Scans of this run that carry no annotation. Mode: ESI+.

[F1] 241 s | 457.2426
89.062	21
133.088	19
332.104	19
349.190	16
393.216	14
432.216	20
454.230	100
454.733	54
455.233	19
457.239	73

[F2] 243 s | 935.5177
89.062	1
133.088	1
177.115	1
243.128	1
287.154	1
915.544	1
935.517	100

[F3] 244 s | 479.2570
89.061	16
133.088	17
217.108	15
349.189	15
393.217	15
454.230	13
476.245	82
476.747	48
477.246	23
479.254	100

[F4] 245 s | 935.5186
89.062	1
133.090	1
177.116	1
213.129	1
243.126	1
331.178	1
914.541	1
935.519	100

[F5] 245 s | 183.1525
72.083	100
91.056	12
95.088	9
108.056	9
109.068	7
113.964	8
115.059	9
123.083	45
144.059	27
179.045	7

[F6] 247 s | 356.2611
86.098	11
98.099	100
99.100	6
155.120	15
180.104	9
183.188	61
196.054	6
204.069	9
211.185	30
239.177	6

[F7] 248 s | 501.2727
87.046	16
89.062	35
133.089	31
196.056	26
349.191	21
393.216	18
498.260	59
498.761	41
499.261	19
501.268	100

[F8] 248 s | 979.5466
89.061	1
133.089	2
155.073	1
177.114	1
182.085	1
213.129	1
331.180	1
958.567	1
976.589	1
979.546	100

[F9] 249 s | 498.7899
87.046	28
89.062	91
111.046	34
133.089	100
137.062	27
155.072	24
177.116	28
180.105	32
196.056	25
199.100	27

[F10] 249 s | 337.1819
83.087	3
124.079	7
136.078	34
137.063	11
164.074	100
165.077	6
166.090	4
180.106	4
182.085	13

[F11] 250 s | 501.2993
87.046	37
89.061	100
111.046	47
133.089	95
137.062	29
155.072	26
177.115	39
199.100	25
233.084	35
498.262	31

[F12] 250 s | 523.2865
89.062	19
133.089	20
180.105	8
305.163	9
349.190	8
393.219	10
520.273	49
520.777	36
521.276	17
523.282	100

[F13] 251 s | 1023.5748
89.062	1
133.088	3
177.117	1
287.156	1
305.194	1
331.180	1
1020.620	1
1023.574	100

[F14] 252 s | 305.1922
95.087	9
108.083	13
120.084	12
121.091	8
124.078	16
138.094	16
166.089	14
180.106	100
181.108	8
245.170	17

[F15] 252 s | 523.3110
89.062	86
111.047	30
133.089	100
155.074	22
177.116	26
180.106	42
199.100	17
520.274	35
520.777	23
521.274	18

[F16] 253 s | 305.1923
95.088	11
108.083	12
120.084	9
121.091	9
124.078	19
138.094	16
166.089	14
180.106	100
181.109	9
245.170	16

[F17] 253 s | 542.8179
89.062	79
133.089	100
155.073	25
180.105	30
217.109	26
261.138	26
305.164	29
349.190	34
393.218	28
437.245	32

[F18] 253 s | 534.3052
89.062	67
133.088	70
177.116	41
180.106	100
229.124	66
261.136	37
305.162	44
349.191	43
393.219	54
437.244	49

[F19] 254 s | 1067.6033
89.062	1
133.091	3
177.116	2
186.081	1
213.128	1
287.158	1
305.191	3
331.180	1
1064.662	2
1067.603	100

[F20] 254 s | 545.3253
89.062	68
111.046	21
133.089	100
137.061	19
155.073	32
177.117	28
180.106	24
542.289	37
542.789	32
543.294	22

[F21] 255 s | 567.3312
89.062	38
133.089	51
177.116	19
180.105	20
213.128	20
305.162	18
393.219	24
564.302	100
564.805	56
565.302	48

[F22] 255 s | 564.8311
89.062	74
133.088	100
177.115	36
180.106	51
217.109	33
261.138	44
305.163	31
349.193	34
393.216	50
437.242	31

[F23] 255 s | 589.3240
89.062	13
133.089	16
261.138	8
305.165	7
393.217	10
437.247	6
586.313	27
586.814	20
587.324	10
589.324	100

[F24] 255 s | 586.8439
89.062	63
133.089	100
177.115	26
180.105	30
217.109	22
261.136	26
305.163	40
349.188	26
393.217	36
437.243	29

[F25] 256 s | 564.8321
89.062	93
133.089	100
177.116	32
180.105	94
217.109	31
261.135	27
305.162	31
349.191	30
393.218	39
437.248	35

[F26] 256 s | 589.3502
89.062	80
133.089	100
155.073	21
177.117	29
305.163	22
349.191	25
437.247	20
586.315	87
586.817	66
587.318	36

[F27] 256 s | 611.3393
343.172	33
344.180	38
345.187	24
349.191	9
470.275	15
486.268	16
608.330	27
608.830	16
609.337	29
611.340	100

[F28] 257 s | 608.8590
89.062	15
133.088	24
180.106	18
343.173	100
344.179	59
345.186	30
393.218	17
437.246	16
470.274	29
486.270	23

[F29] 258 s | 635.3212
343.173	100
344.177	22
466.245	4
467.250	5
510.235	5
511.242	5
635.321	20

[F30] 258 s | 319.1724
106.068	6
124.079	6
134.063	16
135.071	8
148.079	100
149.084	12
166.090	66
176.075	19
194.085	54
195.089	5

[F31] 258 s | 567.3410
89.062	83
111.047	16
133.089	100
137.063	23
177.116	27
180.106	45
213.128	41
217.108	20
341.155	19
564.304	25

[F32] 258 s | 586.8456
89.062	81
133.089	100
177.118	34
180.106	32
261.137	39
305.165	34
341.155	41
349.190	46
393.220	42
437.247	29

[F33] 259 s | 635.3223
343.174	100
344.177	23
345.179	3
466.245	3
467.253	4
510.235	5
511.243	4
633.354	12
635.321	18

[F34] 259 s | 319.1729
106.068	7
124.079	8
134.063	18
135.071	8
148.079	100
149.085	14
166.090	62
167.093	7
176.075	17
194.086	58

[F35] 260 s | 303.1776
96.083	6
120.083	8
121.092	8
124.079	27
134.099	4
138.095	11
162.095	4
180.106	100
181.110	9
259.161	5

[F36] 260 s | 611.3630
133.089	33
180.107	52
343.173	44
344.182	52
466.245	35
467.253	100
468.257	35
591.330	39
608.329	60
609.338	80

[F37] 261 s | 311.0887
92.052	20
108.047	42
154.065	11
155.072	7
156.015	38
156.081	100
173.062	9
218.029	9
245.110	11
311.089	15

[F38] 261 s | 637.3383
343.174	45
344.181	100
345.185	21
469.269	20
470.272	6
512.252	16
513.255	5
637.339	46

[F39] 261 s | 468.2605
110.074	3
156.081	4
271.151	4
285.167	16
343.174	20
344.181	100
345.185	25
346.187	3
466.302	8
468.261	12

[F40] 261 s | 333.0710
137.063	6
180.104	9
229.140	20
241.104	10
243.113	7
255.119	7
257.135	100
258.135	8
285.130	14
333.071	21

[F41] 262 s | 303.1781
120.084	11
121.091	8
124.079	26
138.095	13
165.059	16
180.107	100
181.110	6
207.107	14
229.138	6
257.135	15

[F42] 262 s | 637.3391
343.174	42
344.182	100
345.185	22
346.187	3
469.269	15
470.272	5
512.252	12
513.256	4
637.338	33

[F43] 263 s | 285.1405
147.047	8
153.058	12
165.059	100
166.063	7
167.074	7
189.096	9
193.054	9
203.111	7
207.107	41
211.066	6

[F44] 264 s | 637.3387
343.175	40
344.182	100
345.186	22
469.268	18
470.274	6
512.252	13
513.256	5
633.854	4
634.356	5
637.341	37

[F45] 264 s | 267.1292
121.067	6
123.084	7
147.049	12
149.100	7
151.044	8
165.059	100
166.063	9
189.097	7
196.058	13
203.112	8

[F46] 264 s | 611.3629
343.174	17
344.182	13
359.168	21
360.174	14
466.245	100
467.251	69
468.260	34
591.334	33
592.336	14
611.356	16

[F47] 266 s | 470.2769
156.081	12
166.091	14
180.107	9
285.167	11
343.174	10
344.182	62
345.189	100
346.193	20
468.319	14
470.277	37

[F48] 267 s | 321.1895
83.088	18
108.084	88
126.095	29
136.079	77
150.096	100
151.099	8
168.106	74
178.091	39
196.102	24
275.183	8

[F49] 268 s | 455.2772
163.091	4
165.107	10
178.091	4
271.151	19
272.155	6
288.179	24
289.180	5
330.190	100
331.194	21
455.278	9

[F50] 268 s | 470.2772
126.095	5
156.081	5
166.091	9
180.107	6
285.167	4
344.183	8
345.190	100
346.194	22
468.319	12
470.277	54

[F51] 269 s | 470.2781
110.074	6
156.081	6
166.091	11
180.108	7
285.168	6
344.182	8
345.191	100
346.194	23
468.319	13
470.278	43

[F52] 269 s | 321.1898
83.088	10
108.084	65
126.096	35
136.080	46
150.095	100
151.099	13
166.091	11
168.106	46
178.092	27
196.101	15

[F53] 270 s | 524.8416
89.063	18
133.089	20
176.124	12
180.107	100
192.092	28
267.129	12
295.163	13
340.150	63
341.159	15
399.190	13

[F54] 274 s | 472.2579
124.079	6
168.071	7
180.107	100
181.111	13
303.180	14
347.170	15
348.173	4

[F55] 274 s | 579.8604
89.064	41
133.090	100
166.093	21
177.118	41
180.109	58
329.160	46
330.168	51
331.173	23
454.243	23
577.352	32

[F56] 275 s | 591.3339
133.090	3
343.176	100
344.180	37
345.184	6
466.248	11
467.253	13
468.260	6
591.334	31

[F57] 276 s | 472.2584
124.079	4
168.071	8
180.107	100
181.111	12
303.179	13
304.183	3
347.171	21
348.174	5

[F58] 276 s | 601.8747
87.047	18
89.063	84
133.090	100
144.081	34
155.103	16
166.093	48
177.117	76
180.107	41
311.156	18
343.177	40

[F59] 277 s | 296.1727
110.064	26
124.080	53
125.087	23
136.080	28
164.076	38
211.130	40
225.146	24
283.154	22
285.169	100
286.173	24

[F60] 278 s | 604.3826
89.063	45
102.071	27
124.085	25
133.090	100
177.119	28
180.107	28
343.177	34
344.183	45
466.249	27
593.351	23

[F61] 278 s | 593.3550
343.178	100
344.185	100
345.188	39
466.250	6
467.257	6
468.266	34
469.272	25
470.277	7
591.339	12
593.355	31

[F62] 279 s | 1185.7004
343.178	5
344.185	4
468.266	4
469.273	3
591.339	52
592.342	21
593.354	100
594.357	37
595.360	8

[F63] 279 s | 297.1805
124.080	29
126.096	23
136.081	29
164.077	33
211.131	42
212.137	28
225.146	23
270.146	21
285.170	100
286.174	21

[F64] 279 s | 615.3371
202.091	22
325.164	20
365.161	52
366.168	33
367.174	14
490.249	40
491.255	37
492.263	26
613.321	26
615.336	100

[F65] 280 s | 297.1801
83.089	22
124.080	36
126.095	31
136.080	21
164.076	27
166.092	25
211.130	35
212.137	23
225.146	31
285.168	100

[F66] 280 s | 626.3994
89.063	18
133.091	25
180.108	54
343.177	15
466.248	16
468.265	22
500.255	16
593.353	14
623.052	100
624.053	24

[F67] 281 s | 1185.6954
343.177	4
470.281	4
591.337	34
592.340	12
593.352	35
594.356	13
595.368	100
596.371	33
597.375	5

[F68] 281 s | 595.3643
343.174	28
344.181	59
345.189	71
346.193	17
468.261	10
469.267	8
470.277	100
471.280	31
593.348	15
595.364	56

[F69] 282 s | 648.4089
80.057	10
87.047	9
89.062	62
102.071	22
124.084	30
133.090	100
155.103	10
177.117	31
180.107	14
345.156	8

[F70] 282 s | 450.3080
89.062	5
95.063	3
110.074	36
112.090	3
133.090	5
156.081	38
404.302	33
405.303	11
406.315	5
450.307	100

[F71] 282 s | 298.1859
83.088	36
124.079	37
126.094	34
136.079	37
164.075	29
166.090	36
211.129	46
225.145	39
269.136	32
285.168	100

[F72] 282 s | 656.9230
89.062	63
133.089	100
144.081	22
166.093	20
177.116	46
180.106	36
345.154	35
346.161	26
347.170	20
472.254	21

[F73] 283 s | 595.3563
343.171	48
344.177	100
345.185	82
346.188	16
468.255	17
469.262	14
470.271	94
471.275	29
593.341	28
595.356	63

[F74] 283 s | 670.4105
80.056	10
87.046	14
89.061	62
102.069	31
124.081	18
131.072	8
133.088	100
155.102	15
177.115	45
180.104	10

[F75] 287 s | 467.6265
89.061	7
110.071	5
133.088	4
180.104	9
253.197	6
271.207	6
299.142	13
345.147	100
346.149	14
422.308	7

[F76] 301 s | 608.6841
89.058	11
102.065	5
124.074	8
133.082	18
177.107	7
180.097	100
181.100	10
303.162	40
304.164	6
484.230	9

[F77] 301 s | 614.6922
89.057	12
102.065	4
124.076	5
133.082	20
146.089	4
177.107	11
180.097	100
181.100	19
303.162	9
305.175	5

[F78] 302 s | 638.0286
89.057	47
102.064	23
124.076	23
133.081	65
177.105	29
180.095	100
181.099	11
303.159	35
343.153	17
347.147	36

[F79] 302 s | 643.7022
89.057	59
102.063	19
124.076	24
133.081	100
144.071	17
146.088	14
155.094	12
177.105	50
180.096	12
221.130	13

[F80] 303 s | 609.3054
124.072	3
180.095	100
181.098	11
182.075	4
303.158	22
304.162	4
484.226	7

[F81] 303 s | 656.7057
87.042	14
89.057	74
102.064	31
124.076	27
133.081	100
144.071	16
146.089	18
155.093	17
177.105	58
221.129	16

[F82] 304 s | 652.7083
80.053	11
87.041	12
89.058	57
102.064	29
124.077	28
133.082	100
146.089	18
155.094	12
177.107	42
180.097	18

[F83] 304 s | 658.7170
89.058	51
102.064	27
124.077	34
133.082	100
144.073	14
177.107	42
180.096	57
221.129	14
303.161	14
308.105	18

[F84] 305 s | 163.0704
77.037	49
91.051	7
95.046	14
105.030	100
106.034	15
145.019	4

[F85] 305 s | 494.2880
89.058	9
124.074	5
133.082	12
168.098	9
177.108	7
180.097	100
181.100	17
261.102	76
303.161	10
492.296	10

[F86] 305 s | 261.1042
97.061	7
107.086	8
109.063	10
123.077	11
174.111	9
203.149	7
216.121	8
231.144	18
243.106	7
261.105	100

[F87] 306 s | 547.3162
299.169	100
300.176	78
301.180	11
422.235	5
423.241	5
424.250	11
425.258	15
426.262	3
547.315	12

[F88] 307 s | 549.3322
299.170	86
300.177	100
301.181	19
424.251	12
425.258	18
426.263	5
547.317	6
549.332	29

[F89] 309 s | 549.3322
299.170	86
300.177	100
301.181	21
424.251	12
425.258	18
426.265	10
547.317	6
549.333	27

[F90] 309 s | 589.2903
299.134	26
343.160	10
348.201	9
406.204	9
421.228	8
464.210	46
465.216	42
466.225	100
467.228	24
589.290	17

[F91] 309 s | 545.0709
89.059	5
133.083	6
299.170	100
300.177	60
301.181	3
422.235	6
423.242	5
424.252	7
425.259	8

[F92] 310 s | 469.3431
133.098	20
145.100	26
161.130	30
180.099	100
213.161	23
251.174	20
253.189	32
255.207	25
355.257	100
356.259	32

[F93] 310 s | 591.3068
299.134	36
348.201	10
406.205	10
421.229	8
464.210	42
465.216	33
466.225	100
467.229	29
589.291	13
591.307	20

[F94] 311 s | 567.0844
89.057	88
102.066	18
124.079	31
133.084	100
177.108	33
180.098	50
209.075	26
323.140	17
527.186	18
565.365	25

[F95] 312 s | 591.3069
299.134	36
343.160	23
344.166	15
348.201	14
464.211	47
465.216	38
466.226	100
467.229	32
589.292	13
591.306	21

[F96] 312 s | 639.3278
168.063	6
180.099	100
181.102	12
301.151	4
305.183	3
347.155	36
348.158	9
470.259	8

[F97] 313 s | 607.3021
148.074	26
166.084	100
168.099	15
180.099	67
273.155	16
291.165	28
293.182	13
303.164	13
305.145	19
484.235	14

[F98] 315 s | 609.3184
148.074	31
150.089	10
166.084	100
167.087	11
168.100	34
180.100	18
273.156	20
275.172	9
291.166	31
293.181	18

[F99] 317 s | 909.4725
339.267	14
355.257	17
356.264	8
357.275	100
358.277	29
359.282	7
365.279	12
383.288	16
401.299	18
419.311	10

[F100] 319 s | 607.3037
150.090	20
166.085	36
168.100	44
180.099	65
275.172	19
293.181	31
301.151	100
302.155	22
303.166	28
305.146	18

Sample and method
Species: Homo sapiens
Instrument: maXis
Sample: extract: 90% ethanol, resuspended in 50% methanol; method: C18 RP-UHPLC, positive ESI, Bruker maXis Impact HD; material: feces (swab extract)
Study: feeding study
